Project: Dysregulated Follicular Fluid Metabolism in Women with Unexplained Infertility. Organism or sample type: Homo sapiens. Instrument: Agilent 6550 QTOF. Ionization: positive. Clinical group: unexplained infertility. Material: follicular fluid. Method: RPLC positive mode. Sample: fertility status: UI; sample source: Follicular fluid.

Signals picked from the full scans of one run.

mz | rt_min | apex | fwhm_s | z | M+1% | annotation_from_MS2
518.3149 | 16.99 | 6.9e4 | 20 | 1 | 24 | C24H50NNaO7P+
585.2203 | 16.99 | 4.9e4 | 20 | 1 | 34 |
104.1053 | 16.99 | 3.6e4 | 20 | 1 | 5 |
494.3167 | 16.99 | 2.3e4 | 24 | 1 | 26 |
728.2368 | 16.99 | 2.1e4 | 20 | 1 | 27 |
542.3148 | 16.99 | 2.0e4 | 24 | 1 | 35 |
706.2257 | 16.99 | 2.0e4 | 20 | 1 | 31 |
726.2300 | 16.99 | 1.5e4 | 20 | 1 | 32 |
609.2205 | 16.99 | 1.2e4 | 20 | 1 | 45 |
158.9708 | 17.13 | 1.1e4 | 96 | - | - |
177.0669 | 17.44 | 4.9e4 | 32 | 1 | 9 |
119.0260 | 17.44 | 2.3e4 | 32 | 1 | 5 |
163.0330 | 17.44 | 1.3e4 | 32 | 1 | 15 |
162.0477 | 17.44 | 1.2e4 | 32 | - | - |
160.0522 | 17.44 | 1.2e4 | 28 | - | - |
179.0629 | 17.49 | 8.1e4 | 32 | - | - |
257.0394 | 17.49 | 1.6e4 | 42 | - | - |
198.9979 | 17.54 | 2.6e4 | 41 | - | - |
197.0020 | 17.54 | 1.7e4 | 44 | - | - |
